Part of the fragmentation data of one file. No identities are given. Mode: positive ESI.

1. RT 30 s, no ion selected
[
187.2 [0.50]
189.4 [0.50]
194.9 [0.50]
197.4 [0.50]
198.4 [0.50]
204.5 [0.75]
208.7 [0.50]
213.2 [0.75]
228.1 [0.50]
230.5 [0.50]
233.3 [0.50]
237.3 [0.50]
239.0 [0.75]
243.2 [0.75]
247.2 [0.50]
248.3 [0.50]
282.3 [0.50]
286.9 [1.00]
287.8 [0.50]
299.7 [0.50]
300.3 [0.50]
348.4 [0.75]
]

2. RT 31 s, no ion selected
[
185.9 [0.60]
196.2 [0.40]
197.0 [0.40]
197.2 [0.40]
201.8 [0.40]
202.4 [0.60]
210.1 [0.40]
215.4 [0.40]
216.2 [0.40]
223.4 [0.60]
225.0 [0.40]
226.4 [0.40]
228.4 [0.40]
236.5 [0.40]
237.4 [0.40]
239.3 [0.60]
240.1 [1.00]
281.5 [0.60]
297.3 [0.60]
312.7 [0.80]
334.3 [0.60]
399.0 [0.60]
]

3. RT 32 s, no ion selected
[
196.2 [0.67]
200.2 [0.67]
202.4 [1.00]
215.2 [0.67]
227.3 [0.67]
227.8 [0.67]
231.2 [1.00]
234.7 [0.67]
239.4 [0.67]
240.1 [0.67]
244.0 [0.67]
245.5 [0.67]
251.8 [0.67]
257.1 [1.00]
258.2 [0.67]
258.5 [0.67]
259.1 [0.67]
262.8 [0.67]
265.3 [0.67]
271.3 [0.67]
273.5 [0.67]
334.3 [1.00]
]

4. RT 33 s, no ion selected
[
186.2 [0.40]
189.3 [0.60]
196.2 [0.80]
199.9 [0.60]
200.6 [0.40]
201.5 [0.40]
215.6 [0.60]
224.9 [0.40]
230.9 [0.40]
234.1 [0.60]
243.4 [0.60]
252.7 [0.40]
269.2 [0.40]
282.3 [0.40]
285.2 [0.40]
294.9 [0.40]
297.7 [0.40]
300.6 [0.60]
307.5 [1.00]
313.2 [0.60]
338.3 [0.80]
385.0 [0.60]
]

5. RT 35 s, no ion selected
[
186.5 [0.40]
193.5 [0.40]
195.3 [0.40]
204.1 [0.40]
209.9 [0.60]
210.9 [0.40]
213.5 [0.40]
240.0 [0.60]
250.3 [0.40]
253.2 [0.40]
262.1 [0.40]
277.2 [0.40]
291.0 [0.40]
299.6 [0.40]
306.4 [0.40]
316.9 [0.40]
322.2 [0.40]
323.5 [0.40]
332.5 [0.40]
338.5 [0.40]
344.5 [0.60]
410.0 [1.00]
]

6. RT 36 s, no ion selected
[
189.3 [1.00]
196.9 [0.50]
198.0 [0.50]
200.9 [0.50]
202.3 [0.50]
206.1 [0.50]
208.1 [0.50]
210.9 [0.75]
211.3 [0.75]
215.0 [0.75]
217.9 [0.50]
223.5 [0.50]
225.3 [0.50]
228.2 [0.50]
228.5 [0.50]
228.9 [0.50]
230.6 [0.50]
231.4 [0.50]
280.5 [0.75]
294.8 [0.75]
298.3 [0.75]
311.4 [0.75]
]

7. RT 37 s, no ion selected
[
185.2 [0.33]
188.0 [0.22]
189.1 [0.33]
190.0 [0.22]
194.0 [0.22]
195.1 [0.22]
202.1 [0.22]
215.2 [0.33]
225.1 [0.44]
225.4 [0.22]
227.3 [0.33]
228.0 [0.22]
228.5 [0.22]
229.1 [0.22]
229.5 [0.22]
240.3 [0.33]
241.9 [0.33]
248.1 [0.22]
251.4 [0.33]
272.9 [0.33]
338.4 [1.00]
356.4 [0.33]
]

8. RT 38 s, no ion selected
[
187.9 [0.75]
188.1 [0.50]
189.1 [0.75]
189.5 [0.50]
196.2 [0.50]
196.7 [0.75]
198.1 [0.50]
198.9 [0.50]
202.1 [0.50]
206.1 [0.50]
211.2 [1.00]
213.0 [0.50]
214.8 [0.50]
217.0 [0.50]
222.9 [0.75]
228.3 [0.50]
255.1 [0.75]
264.4 [0.75]
307.1 [0.75]
316.2 [0.75]
370.1 [0.75]
420.5 [1.00]
]

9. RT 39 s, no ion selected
[
189.2 [0.50]
194.6 [1.00]
195.4 [0.50]
200.8 [0.50]
201.8 [0.75]
202.1 [0.50]
209.3 [0.50]
211.1 [0.75]
211.4 [0.50]
213.5 [0.50]
217.1 [0.50]
228.1 [0.50]
228.4 [0.50]
231.5 [0.75]
241.4 [0.50]
243.2 [0.50]
248.4 [0.50]
259.0 [0.50]
261.3 [0.50]
263.2 [0.50]
279.1 [0.50]
338.3 [1.00]
]

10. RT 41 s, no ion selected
[
187.0 [0.67]
196.3 [0.67]
201.2 [1.00]
202.4 [0.67]
211.8 [1.00]
212.3 [0.67]
213.4 [0.67]
230.8 [0.67]
232.2 [1.00]
238.8 [1.00]
239.4 [0.67]
243.7 [0.67]
244.3 [0.67]
247.5 [0.67]
252.1 [0.67]
258.0 [1.00]
265.5 [0.67]
276.3 [1.00]
280.4 [1.00]
289.0 [1.00]
316.4 [1.00]
355.4 [1.00]
]

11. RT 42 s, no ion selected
[
185.2 [1.00]
187.9 [0.67]
188.9 [1.00]
189.9 [0.67]
196.9 [0.67]
200.4 [0.67]
202.0 [0.67]
207.2 [0.67]
210.0 [0.67]
213.2 [1.00]
223.0 [1.00]
241.2 [0.67]
271.2 [0.67]
274.1 [0.67]
283.1 [0.67]
283.7 [1.00]
290.9 [0.67]
302.1 [1.00]
339.6 [1.00]
373.9 [1.00]
394.7 [1.00]
419.4 [1.00]
]

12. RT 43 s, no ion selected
[
193.0 [1.00]
194.1 [0.29]
196.5 [0.29]
200.6 [0.29]
201.9 [0.29]
213.4 [0.29]
217.4 [0.29]
225.1 [0.29]
229.9 [0.29]
240.1 [0.29]
241.3 [0.43]
247.2 [0.29]
257.0 [0.29]
258.0 [0.29]
264.3 [0.29]
278.1 [0.43]
280.1 [0.29]
280.9 [0.29]
288.3 [0.57]
291.3 [0.43]
302.5 [0.29]
308.6 [0.29]
]

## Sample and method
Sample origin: Homo sapiens
MS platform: ABI Sciex 5500 QTrap
Dose: 200 nM
Strain: BT-474
Time: 24 h
Material: breast cancer cells
Method: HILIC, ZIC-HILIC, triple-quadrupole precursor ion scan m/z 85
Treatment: TVB-2640
Medium: RPMI-1640 with 10% dialyzed FBS
Title: Relative concentrations of acylcarnitines in BT-474 cells treated with FASN inhibitors TVB-2640 and TVB-3166
